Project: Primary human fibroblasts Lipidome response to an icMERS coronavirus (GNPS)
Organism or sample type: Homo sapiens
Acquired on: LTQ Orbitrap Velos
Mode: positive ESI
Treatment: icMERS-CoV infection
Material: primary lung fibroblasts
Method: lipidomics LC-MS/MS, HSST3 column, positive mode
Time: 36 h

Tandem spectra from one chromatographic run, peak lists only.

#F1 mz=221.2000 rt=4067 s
160.9263 : 1, 179.1057 : 1, 193.1221 : 1, 221.2004 : 100

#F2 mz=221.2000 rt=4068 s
102.9473 : 4, 139.1080 : 5, 147.0966 : 9, 161.1236 : 25, 162.0391 : 8, 163.1632 : 16, 165.1713 : 37, 175.2245 : 30, 177.2254 : 13, 179.2068 : 14, 180.0302 : 3, 193.1994 : 36, 203.2054 : 100, 204.0648 : 12

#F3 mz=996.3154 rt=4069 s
127.8902 : 17, 149.0439 : 70, 215.2026 : 19, 221.0835 : 100, 225.0412 : 84, 239.0950 : 54, 274.7776 : 18, 299.0589 : 38, 500.3832 : 18, 771.5923 : 22, 889.7505 : 24, 934.5914 : 19, 955.4683 : 23, 977.9518 : 31

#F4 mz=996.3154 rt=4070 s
207.0311 : 18, 221.0026 : 37, 281.0250 : 22, 282.0421 : 17, 295.0642 : 75, 296.1006 : 34, 297.2048 : 18, 369.0911 : 85, 370.0452 : 43, 371.1995 : 44, 934.0919 : 16, 936.1266 : 19, 978.0675 : 100, 979.1907 : 73

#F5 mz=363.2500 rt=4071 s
99.1095 : 30, 149.1088 : 20, 195.1744 : 6, 247.1859 : 100, 265.1916 : 19, 303.2175 : 15, 305.1864 : 9, 307.2036 : 7, 317.2975 : 5, 319.3152 : 5, 321.0245 : 9, 327.1473 : 12, 345.3461 : 64, 346.3317 : 12

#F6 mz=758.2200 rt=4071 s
149.0443 : 54, 167.0550 : 16, 184.0726 : 100, 221.0832 : 30, 225.0421 : 24, 239.0939 : 16, 281.0500 : 44, 285.0087 : 15, 299.0608 : 77, 341.0164 : 27, 344.9746 : 16, 355.0682 : 27, 359.0273 : 57, 415.0350 : 32

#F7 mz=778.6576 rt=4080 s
392.3664 : 2, 479.5255 : 2, 507.4698 : 11, 521.6293 : 5, 533.5676 : 2, 535.5790 : 5, 654.7896 : 3, 731.6648 : 4, 742.9596 : 7, 743.7441 : 100, 760.7368 : 19, 761.7548 : 24

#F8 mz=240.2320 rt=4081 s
100.1208 : 36, 136.1176 : 2, 164.1648 : 11, 169.1912 : 3, 181.2270 : 100, 182.1562 : 5, 222.2343 : 18, 223.1743 : 12

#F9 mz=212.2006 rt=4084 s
72.0721 : 100, 98.1261 : 3, 111.1304 : 3, 123.1475 : 23, 128.1027 : 4, 136.1122 : 14, 137.1819 : 9, 155.1868 : 22, 166.2127 : 13, 176.2151 : 9, 180.1477 : 7, 184.1400 : 7, 194.1930 : 80, 195.1839 : 38

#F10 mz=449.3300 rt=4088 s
141.0396 : 47, 142.1520 : 48, 143.1161 : 11, 289.1979 : 26, 290.1927 : 61, 291.2428 : 64, 308.2279 : 21, 309.2932 : 27, 389.3329 : 15, 391.3989 : 13, 413.4261 : 11, 431.4678 : 100, 432.4093 : 20, 433.1113 : 9

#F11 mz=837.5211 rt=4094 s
339.9836 : 13, 445.5431 : 53, 463.5295 : 100, 778.7446 : 20, 819.0085 : 4, 819.9357 : 8, 820.6465 : 15

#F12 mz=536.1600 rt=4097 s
281.1379 : 23, 299.1313 : 2, 503.2141 : 36, 517.6293 : 3, 519.2308 : 100

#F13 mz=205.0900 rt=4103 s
103.1106 : 9, 107.1261 : 6, 118.0242 : 7, 127.0245 : 6, 135.0439 : 11, 139.1805 : 8, 149.0661 : 100, 158.1124 : 11, 159.1669 : 11, 163.1951 : 37, 164.0110 : 32, 187.0808 : 93, 187.9529 : 15, 199.1014 : 8

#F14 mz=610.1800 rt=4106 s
149.0444 : 15, 167.0549 : 5, 221.0835 : 24, 239.0941 : 15, 281.0504 : 11, 285.0089 : 26, 299.0609 : 20, 344.9754 : 5, 353.3961 : 5, 355.0688 : 100, 400.9834 : 10, 415.0353 : 10, 418.9938 : 8, 591.6614 : 7

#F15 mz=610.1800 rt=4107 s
221.0751 : 4, 281.0408 : 6, 355.1093 : 100, 371.1378 : 6, 577.1782 : 6, 591.7953 : 7, 592.7233 : 5, 593.3436 : 4

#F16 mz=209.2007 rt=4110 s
121.1376 : 3, 135.1646 : 11, 139.1595 : 25, 145.1669 : 2, 149.0524 : 58, 151.0987 : 11, 153.1628 : 14, 167.1027 : 39, 181.1599 : 7, 182.1800 : 38, 191.0791 : 100, 192.0756 : 11

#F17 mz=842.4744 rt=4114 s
523.6157 : 100, 569.5696 : 21, 575.6993 : 12, 577.6840 : 14, 597.6428 : 19, 765.7590 : 8, 782.9425 : 10, 783.8596 : 7, 784.9188 : 10, 795.7982 : 22, 807.9575 : 10, 824.0504 : 45, 824.9227 : 66, 825.9534 : 45

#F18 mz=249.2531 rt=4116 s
118.1223 : 37, 132.1378 : 100

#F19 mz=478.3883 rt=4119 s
241.2600 : 5, 389.3746 : 6, 404.3561 : 6, 414.8325 : 8, 416.4828 : 5, 418.2379 : 6, 433.2854 : 27, 434.4664 : 5, 436.5179 : 6, 442.2975 : 8, 443.3334 : 11, 459.5564 : 11, 460.4058 : 100, 461.3872 : 47

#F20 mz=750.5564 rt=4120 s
364.3176 : 22, 390.4506 : 14, 609.6802 : 19, 626.6637 : 13, 674.5984 : 14, 690.7571 : 29, 694.8311 : 13, 706.2113 : 21, 707.5447 : 15, 714.7019 : 23, 715.7527 : 16, 732.2493 : 17, 732.9246 : 100, 733.8040 : 38

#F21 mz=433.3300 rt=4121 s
85.0722 : 23, 127.1209 : 38, 141.1295 : 43, 149.0448 : 14, 211.0328 : 16, 275.1374 : 67, 289.1685 : 80, 293.3383 : 18, 307.2612 : 26, 319.0262 : 15, 321.0047 : 100, 322.9899 : 85, 415.4665 : 57, 416.3279 : 32

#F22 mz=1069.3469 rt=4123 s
221.0719 : 16, 281.0758 : 15, 369.2779 : 13, 370.2638 : 14, 371.2078 : 14, 953.9861 : 16, 1010.1794 : 58, 1011.1520 : 36, 1012.2198 : 13, 1026.2008 : 13, 1034.2910 : 18, 1052.1470 : 100, 1053.1210 : 48, 1062.6188 : 21

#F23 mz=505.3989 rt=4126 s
253.0541 : 12, 281.1018 : 12, 283.0023 : 7, 342.9605 : 7, 347.3265 : 8, 359.4294 : 6, 363.4410 : 6, 417.3380 : 13, 445.3512 : 26, 447.3215 : 16, 473.5481 : 6, 487.4881 : 100, 488.4999 : 14, 496.9438 : 11

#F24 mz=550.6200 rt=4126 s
549.6243 : 1, 550.2974 : 1, 550.3354 : 1, 550.3756 : 1, 550.4135 : 1, 550.4533 : 1, 550.5545 : 12, 550.6315 : 100, 550.7662 : 1, 550.8038 : 1, 550.8436 : 1, 550.8829 : 1, 550.9217 : 1, 550.9608 : 1

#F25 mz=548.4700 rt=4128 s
282.3441 : 14, 296.2632 : 9, 306.2834 : 10, 463.2327 : 10, 471.1904 : 15, 474.9381 : 16, 475.5416 : 71, 488.5565 : 16, 490.5995 : 16, 513.4450 : 15, 518.8029 : 12, 520.4984 : 9, 530.4871 : 100, 531.4881 : 71

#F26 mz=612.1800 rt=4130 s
149.0444 : 20, 221.0835 : 29, 223.0797 : 11, 239.0939 : 19, 285.0087 : 25, 286.0086 : 10, 287.0062 : 19, 299.0608 : 20, 301.0576 : 16, 355.0687 : 60, 356.0693 : 38, 357.0664 : 100, 402.9816 : 12, 417.0332 : 13

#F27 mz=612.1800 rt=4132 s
221.1928 : 4, 281.1432 : 2, 283.2187 : 4, 355.1291 : 51, 356.1357 : 35, 357.1407 : 100, 358.1229 : 4, 371.2431 : 3, 373.1995 : 6, 554.7944 : 2, 579.2465 : 10, 593.6448 : 5, 594.6630 : 9, 595.4899 : 14

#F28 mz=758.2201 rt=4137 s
149.0443 : 73, 167.0546 : 18, 184.0726 : 100, 221.0835 : 35, 225.0419 : 31, 239.0940 : 22, 281.0502 : 60, 285.0086 : 22, 299.0607 : 97, 341.0167 : 37, 344.9743 : 18, 355.0686 : 38, 359.0272 : 74, 415.0347 : 41

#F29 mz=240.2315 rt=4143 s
136.0855 : 3, 141.1773 : 15, 155.0329 : 5, 180.2167 : 12, 181.2100 : 100, 198.1926 : 6, 222.1820 : 18, 223.2067 : 14

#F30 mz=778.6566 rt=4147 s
392.4249 : 2, 654.7731 : 3, 715.9143 : 2, 718.7228 : 3, 731.7977 : 4, 743.7272 : 100, 760.8430 : 24, 761.8229 : 22

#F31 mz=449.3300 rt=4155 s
99.0947 : 14, 100.1291 : 10, 141.1212 : 51, 142.1468 : 36, 289.3402 : 19, 290.1775 : 66, 291.1638 : 71, 307.2928 : 10, 308.3105 : 26, 309.2024 : 13, 391.4785 : 12, 413.4835 : 13, 431.4615 : 100, 432.4459 : 15

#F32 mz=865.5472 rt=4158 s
340.0313 : 9, 473.5732 : 60, 490.6596 : 4, 491.5952 : 100, 492.3816 : 3, 806.9014 : 2, 847.0754 : 5, 847.9644 : 10, 848.6829 : 11

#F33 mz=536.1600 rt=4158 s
147.0655 : 3, 149.0445 : 52, 167.0550 : 16, 221.0836 : 10, 223.0629 : 11, 225.0422 : 5, 239.0941 : 6, 281.0505 : 58, 299.0611 : 100, 326.9646 : 5, 341.0167 : 7, 344.9755 : 23, 359.0277 : 16, 415.0356 : 36

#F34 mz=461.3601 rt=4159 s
95.0849 : 5, 109.1009 : 7, 123.0421 : 3, 126.0998 : 3, 149.0227 : 100, 149.1446 : 3, 181.0798 : 3, 185.2216 : 3, 255.1188 : 11, 269.1346 : 4, 288.8669 : 3, 434.4989 : 3, 450.1605 : 3, 461.3538 : 6

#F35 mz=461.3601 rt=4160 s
85.0853 : 20, 99.1117 : 26, 141.1048 : 58, 149.1010 : 7, 155.1020 : 46, 288.0123 : 7, 289.1624 : 100, 303.1429 : 75, 307.2787 : 35, 321.2987 : 33, 401.4095 : 9, 403.2924 : 5, 443.3448 : 39, 444.3572 : 8

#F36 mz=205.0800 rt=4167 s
82.9588 : 5, 96.0445 : 5, 127.1630 : 11, 135.1694 : 11, 149.1464 : 100, 152.1219 : 4, 164.0270 : 56, 188.0669 : 23

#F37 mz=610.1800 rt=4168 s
149.0445 : 15, 221.0836 : 26, 239.0941 : 15, 281.0505 : 12, 285.0089 : 28, 297.3336 : 5, 299.0609 : 22, 344.9747 : 5, 353.3959 : 6, 355.0688 : 100, 400.9840 : 11, 415.0354 : 9, 418.9940 : 8, 591.6619 : 7

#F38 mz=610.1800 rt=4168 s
221.0966 : 4, 267.0510 : 2, 281.1207 : 5, 355.1288 : 100, 355.7776 : 5, 371.1517 : 5, 577.2099 : 5, 591.8353 : 9, 592.8159 : 6, 593.4409 : 3

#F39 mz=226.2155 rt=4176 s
86.1063 : 31, 100.1138 : 20, 122.0814 : 5, 123.0962 : 5, 141.0975 : 25, 150.1783 : 21, 154.1618 : 3, 166.1148 : 41, 167.1668 : 100, 168.2055 : 3, 184.1461 : 7, 185.0403 : 4, 208.1910 : 25, 209.1816 : 16

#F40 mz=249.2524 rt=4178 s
118.1223 : 39, 132.1378 : 100

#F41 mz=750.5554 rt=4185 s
98.1268 : 5, 106.8902 : 6, 123.1145 : 5, 150.8477 : 5, 184.0731 : 14, 296.2592 : 5, 303.9717 : 5, 310.1141 : 5, 368.3878 : 15, 382.3999 : 16, 396.4167 : 5, 519.4808 : 5, 562.2009 : 6, 732.7570 : 100

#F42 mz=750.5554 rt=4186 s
364.3157 : 2, 390.3540 : 4, 585.0873 : 2, 663.5807 : 3, 690.6575 : 4, 714.8860 : 3, 715.8412 : 2, 732.8145 : 100, 733.7704 : 9

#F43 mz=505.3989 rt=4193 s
253.1282 : 8, 281.1190 : 10, 282.2307 : 8, 283.2084 : 15, 375.3939 : 6, 411.4239 : 7, 415.3051 : 7, 417.2373 : 10, 445.4236 : 11, 447.3962 : 11, 469.4838 : 16, 487.5039 : 100, 488.3527 : 8, 497.0816 : 15

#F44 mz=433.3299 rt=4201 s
98.9840 : 100, 149.0226 : 5, 208.9523 : 17, 210.9492 : 19, 212.9469 : 2, 320.9177 : 2

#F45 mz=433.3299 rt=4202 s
85.1127 : 15, 127.0547 : 34, 141.0978 : 38, 211.0737 : 10, 275.1318 : 59, 289.1268 : 68, 293.1858 : 13, 307.3223 : 14, 319.0195 : 17, 320.8964 : 100, 321.9983 : 10, 322.9892 : 76, 415.3993 : 40, 416.2980 : 28

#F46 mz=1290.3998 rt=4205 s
281.0517 : 15, 369.0564 : 18, 370.3560 : 20, 655.5887 : 17, 815.6606 : 12, 999.0969 : 12, 1079.1395 : 11, 1135.5077 : 18, 1189.5555 : 13, 1231.3781 : 34, 1255.6465 : 17, 1260.7704 : 12, 1273.4646 : 100, 1274.5330 : 70

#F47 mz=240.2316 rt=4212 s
100.0922 : 43, 123.1097 : 3, 136.1021 : 3, 141.1378 : 11, 143.1451 : 2, 155.1637 : 3, 164.1255 : 16, 169.2200 : 4, 180.1171 : 12, 181.1425 : 100, 182.1541 : 2, 198.2321 : 3, 222.1484 : 14, 223.1827 : 11

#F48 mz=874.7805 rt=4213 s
547.5863 : 5, 549.6163 : 2, 575.6024 : 100, 576.2797 : 4, 577.6033 : 47, 601.6018 : 58, 602.2654 : 3, 603.6165 : 42, 839.8889 : 7, 857.1907 : 4, 857.8895 : 49

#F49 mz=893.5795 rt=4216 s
340.1336 : 9, 519.5926 : 100, 520.4611 : 3, 833.8906 : 2, 858.1914 : 3, 874.9425 : 5, 875.9572 : 12, 876.7429 : 11

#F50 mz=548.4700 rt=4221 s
91.0311 : 42, 95.0853 : 62, 109.1006 : 89, 120.9958 : 52, 123.1164 : 55, 133.0852 : 100, 223.9866 : 37, 227.1337 : 50, 271.2032 : 54, 277.0454 : 50, 281.2927 : 48, 305.1425 : 64, 312.0598 : 63

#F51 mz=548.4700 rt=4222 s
295.1925 : 11, 296.1640 : 20, 305.0049 : 10, 306.2935 : 9, 461.1692 : 12, 471.3014 : 16, 475.3972 : 98, 488.4936 : 16, 489.5881 : 15, 512.7318 : 8, 513.5156 : 16, 520.6223 : 8, 530.4764 : 93, 531.4877 : 100

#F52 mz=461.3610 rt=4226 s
83.1115 : 4, 113.1199 : 5, 141.0870 : 68, 149.0541 : 9, 155.1248 : 53, 289.1618 : 100, 303.1277 : 83, 307.1656 : 31, 321.1838 : 34, 401.4000 : 6, 403.2745 : 9, 405.3865 : 6, 443.3658 : 36, 444.2276 : 5

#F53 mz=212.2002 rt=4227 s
72.1010 : 28, 86.0861 : 100, 100.1199 : 47, 123.1422 : 13, 127.1363 : 9, 136.1392 : 8, 140.1787 : 12, 141.1196 : 38, 152.0825 : 48, 154.0974 : 12, 169.1363 : 13, 170.0579 : 12, 194.2110 : 64, 195.2369 : 28

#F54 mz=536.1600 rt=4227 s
149.0444 : 59, 167.0549 : 19, 221.0835 : 10, 223.0628 : 8, 225.0419 : 8, 239.0939 : 7, 281.0503 : 56, 299.0608 : 100, 326.9644 : 6, 341.0164 : 7, 344.9751 : 32, 355.0691 : 3, 359.0271 : 14, 415.0351 : 18

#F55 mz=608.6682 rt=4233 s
552.4706 : 9, 589.8268 : 9, 590.8673 : 100, 591.8532 : 27

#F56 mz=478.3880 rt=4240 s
379.1745 : 11, 391.2926 : 7, 404.3886 : 8, 408.4280 : 8, 418.3250 : 12, 419.4441 : 13, 420.3621 : 17, 421.4452 : 8, 425.1453 : 7, 433.4557 : 10, 442.4383 : 9, 443.3328 : 20, 460.4429 : 100, 461.4408 : 81

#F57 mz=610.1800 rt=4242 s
221.1240 : 4, 281.1014 : 6, 355.1466 : 100, 355.9308 : 3, 371.1873 : 5, 577.2469 : 6, 591.8201 : 20, 592.9081 : 14

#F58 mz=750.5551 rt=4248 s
364.3395 : 16, 392.3244 : 8, 540.7161 : 7, 663.5146 : 8, 690.0377 : 13, 690.7673 : 19, 692.5607 : 10, 697.7802 : 8, 707.6241 : 11, 714.8732 : 7, 715.8220 : 18, 732.1322 : 17, 732.8615 : 100, 733.8282 : 41

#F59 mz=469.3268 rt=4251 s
213.0577 : 11, 329.2732 : 43, 330.1823 : 7, 337.2878 : 9, 385.0856 : 6, 409.3474 : 26, 411.3315 : 11, 423.3732 : 6, 426.3592 : 8, 427.3878 : 7, 433.4485 : 12, 451.3687 : 100, 452.3953 : 59, 460.9840 : 9

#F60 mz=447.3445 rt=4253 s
85.0928 : 11, 99.0778 : 11, 141.0650 : 70, 148.9832 : 5, 289.0979 : 100, 290.0649 : 2, 307.1874 : 33, 431.1427 : 5

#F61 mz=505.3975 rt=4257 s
281.2157 : 12, 283.2407 : 16, 321.1983 : 6, 343.2185 : 7, 365.4036 : 6, 417.3515 : 9, 419.4818 : 7, 429.5060 : 13, 445.4042 : 10, 447.3843 : 12, 487.4649 : 100, 488.3241 : 29, 489.3199 : 7, 496.9328 : 19

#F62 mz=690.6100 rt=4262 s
370.4188 : 25, 434.2301 : 6, 477.4881 : 7, 549.8510 : 5, 614.5235 : 5, 629.6863 : 7, 630.6242 : 18, 632.6161 : 9, 644.8571 : 5, 655.2863 : 16, 671.8220 : 15, 672.7901 : 100, 673.7709 : 69, 674.5991 : 5

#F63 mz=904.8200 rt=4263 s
601.5740 : 4, 602.6718 : 15, 603.6575 : 41, 604.6575 : 91, 605.6298 : 100, 606.6285 : 9, 607.6085 : 12, 630.7205 : 4, 631.6707 : 7, 632.6890 : 5, 633.6750 : 6, 869.9951 : 6, 887.1870 : 7, 887.9530 : 51

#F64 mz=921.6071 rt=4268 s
305.3441 : 3, 319.2726 : 3, 339.9839 : 13, 375.4227 : 2, 529.7069 : 75, 547.6254 : 100, 861.7468 : 8, 863.8402 : 4, 864.9009 : 3, 865.9738 : 6, 875.9088 : 3, 903.1000 : 12, 903.9769 : 19, 904.8408 : 11

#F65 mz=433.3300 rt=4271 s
98.9840 : 100, 149.0231 : 4, 208.9524 : 24, 210.9493 : 31, 212.9462 : 4, 320.9177 : 7, 322.9152 : 5

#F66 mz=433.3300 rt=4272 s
85.0578 : 14, 99.0992 : 12, 127.0642 : 28, 141.0734 : 32, 149.0172 : 13, 275.1214 : 64, 289.2542 : 61, 293.3149 : 17, 307.1700 : 14, 318.9982 : 12, 321.0149 : 100, 322.9713 : 75, 415.4118 : 32, 416.3698 : 31

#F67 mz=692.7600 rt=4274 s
197.1640 : 3, 325.2105 : 34, 326.0909 : 2, 356.4369 : 2, 632.9570 : 6, 634.6563 : 4, 656.7596 : 2, 657.7222 : 4, 674.8204 : 39, 675.7923 : 100, 683.6412 : 3

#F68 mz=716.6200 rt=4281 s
369.3737 : 33, 370.4172 : 100, 371.3983 : 49, 503.5099 : 10, 609.4005 : 9, 656.6699 : 10, 658.7705 : 6, 669.7131 : 3, 670.8634 : 4, 681.7382 : 5, 697.9204 : 14, 698.8184 : 43, 699.6887 : 65, 707.5990 : 3

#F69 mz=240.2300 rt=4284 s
100.1211 : 35, 123.1398 : 2, 136.1393 : 4, 141.0453 : 8, 155.1625 : 3, 164.1676 : 12, 168.1584 : 3, 180.1936 : 5, 181.1942 : 100, 181.9899 : 5, 198.2480 : 4, 222.1801 : 15, 223.1938 : 16

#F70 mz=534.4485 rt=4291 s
347.3746 : 6, 371.3794 : 6, 420.9144 : 5, 447.5395 : 7, 456.7093 : 6, 460.3749 : 5, 474.0114 : 11, 474.6673 : 12, 475.5084 : 6, 476.5072 : 19, 499.3957 : 7, 516.4432 : 100, 517.4046 : 61, 525.8068 : 5

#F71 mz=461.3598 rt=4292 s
99.1000 : 20, 141.0552 : 52, 148.9990 : 8, 155.0732 : 43, 289.1319 : 100, 303.1789 : 79, 307.1700 : 33, 321.2166 : 28, 387.2930 : 4, 401.2158 : 5, 403.3485 : 10, 425.3837 : 5, 443.3950 : 30, 444.4038 : 8

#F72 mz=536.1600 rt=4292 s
149.0444 : 42, 167.0549 : 13, 221.0834 : 10, 223.0627 : 8, 239.0941 : 7, 281.0503 : 55, 297.0814 : 3, 299.0609 : 100, 326.9630 : 2, 341.0170 : 8, 344.9752 : 13, 359.0273 : 16, 415.0352 : 53, 503.1045 : 8

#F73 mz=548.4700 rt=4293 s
95.0849 : 52, 109.1010 : 100, 110.9389 : 48, 120.9956 : 97, 123.1165 : 61, 133.0857 : 68, 135.1179 : 46, 150.0539 : 50, 176.8107 : 53, 226.8088 : 54, 297.0090 : 48, 419.6612 : 45, 502.3531 : 46, 519.6833 : 49

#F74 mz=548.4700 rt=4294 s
305.2257 : 7, 459.9909 : 6, 471.4655 : 9, 472.4587 : 7, 474.8910 : 12, 475.5824 : 85, 488.4808 : 11, 489.4815 : 17, 490.4395 : 10, 512.5800 : 10, 513.4727 : 10, 530.4778 : 100, 531.4820 : 91, 539.9297 : 11

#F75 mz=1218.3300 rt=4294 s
608.6674 : 54, 609.6710 : 100, 610.6749 : 54, 1157.9760 : 3

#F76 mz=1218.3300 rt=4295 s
608.8367 : 50, 609.8220 : 100, 610.7920 : 47, 611.3950 : 3, 1200.2889 : 3

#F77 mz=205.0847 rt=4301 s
107.0884 : 9, 111.0691 : 10, 115.1367 : 3, 130.9648 : 3, 135.1097 : 14, 147.0158 : 9, 149.0756 : 100, 150.0758 : 7, 159.1189 : 13, 163.9577 : 6, 177.1263 : 30, 183.2182 : 3, 187.1830 : 58, 188.0375 : 25

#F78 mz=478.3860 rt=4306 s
393.1413 : 7, 402.3062 : 6, 418.3865 : 13, 419.4594 : 6, 420.3110 : 6, 421.4811 : 6, 433.4404 : 7, 434.4158 : 6, 435.3969 : 7, 442.5169 : 12, 443.3477 : 14, 460.4246 : 100, 461.4424 : 62, 469.3912 : 9

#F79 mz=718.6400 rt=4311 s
340.3346 : 37, 351.3572 : 8, 369.3792 : 48, 370.3611 : 100, 371.3535 : 71, 577.6671 : 13, 658.7861 : 5, 659.9584 : 5, 660.8616 : 4, 676.5682 : 4, 683.6937 : 3, 699.8514 : 12, 700.8055 : 54, 701.7366 : 42

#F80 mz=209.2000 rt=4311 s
123.1161 : 4, 125.1667 : 4, 139.0381 : 8, 147.1785 : 3, 149.0274 : 66, 151.1902 : 12, 153.1544 : 7, 163.1263 : 6, 166.9256 : 55, 173.2059 : 5, 181.1821 : 6, 182.2158 : 47, 191.1625 : 100, 192.1669 : 5

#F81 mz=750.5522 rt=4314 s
380.3524 : 13, 387.3956 : 7, 390.3475 : 17, 663.6442 : 9, 674.5403 : 8, 690.5945 : 12, 692.6136 : 12, 714.7620 : 10, 715.8512 : 13, 721.9658 : 7, 731.7085 : 12, 732.7314 : 100, 733.7302 : 44, 741.9232 : 13

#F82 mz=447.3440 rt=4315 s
99.1356 : 13, 141.1253 : 65, 149.0539 : 4, 289.1126 : 100, 307.2321 : 31, 429.4382 : 4, 431.1781 : 4

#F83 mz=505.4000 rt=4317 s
281.0870 : 7, 283.1725 : 12, 343.1825 : 5, 417.3125 : 13, 429.4205 : 5, 431.3770 : 7, 445.4525 : 8, 447.4105 : 12, 461.4615 : 5, 463.4104 : 5, 469.6673 : 11, 487.5121 : 100, 488.4519 : 16, 496.9407 : 10

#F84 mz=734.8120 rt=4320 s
609.6152 : 2, 659.5952 : 3, 675.7687 : 6, 677.4611 : 3, 678.6572 : 3, 700.1119 : 3, 700.8945 : 4, 717.2145 : 6, 717.9387 : 25, 718.8547 : 100, 719.7142 : 3, 727.4905 : 2

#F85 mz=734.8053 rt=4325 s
169.1449 : 2, 184.1116 : 5, 674.8300 : 5, 675.5911 : 2, 699.7704 : 2, 716.2581 : 6, 717.0851 : 29, 717.8585 : 100, 718.7893 : 4

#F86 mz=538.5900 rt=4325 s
149.0444 : 47, 281.0502 : 25, 282.2784 : 24, 283.0475 : 29, 283.2815 : 23, 299.0608 : 46, 300.0613 : 22, 300.3257 : 51, 301.0580 : 52, 338.3770 : 100, 346.9731 : 21, 408.4548 : 16, 417.0336 : 27, 538.5872 : 37

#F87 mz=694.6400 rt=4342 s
327.3265 : 8, 370.4024 : 42, 579.6790 : 10, 631.8804 : 7, 634.5950 : 10, 635.6802 : 8, 636.5884 : 15, 649.0360 : 7, 650.6618 : 8, 658.6269 : 10, 659.6971 : 6, 676.7411 : 85, 677.8362 : 100, 678.6170 : 6

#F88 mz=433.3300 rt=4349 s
98.9839 : 100, 149.0230 : 5, 208.9521 : 22, 210.9491 : 29, 212.9458 : 3, 320.9175 : 4, 322.9150 : 4

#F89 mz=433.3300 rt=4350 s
127.0751 : 37, 141.1299 : 58, 149.0510 : 11, 209.0838 : 10, 210.9971 : 10, 275.1562 : 85, 289.1895 : 69, 293.2292 : 24, 307.3170 : 22, 319.0240 : 20, 320.9660 : 100, 322.9420 : 75, 415.4009 : 64, 416.3889 : 28

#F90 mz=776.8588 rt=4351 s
392.3713 : 2, 407.3446 : 4, 408.3781 : 5, 591.4460 : 3, 716.8444 : 4, 717.8164 : 2, 722.5093 : 2, 741.0330 : 3, 741.8951 : 3, 758.8815 : 32, 759.9316 : 100

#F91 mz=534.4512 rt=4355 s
296.3187 : 56, 422.3832 : 8, 447.7683 : 5, 474.4102 : 9, 475.3696 : 7, 476.1971 : 9, 476.9029 : 6, 488.6554 : 6, 490.5261 : 6, 498.7908 : 11, 499.4601 : 10, 515.4814 : 12, 516.5461 : 100, 517.4076 : 57
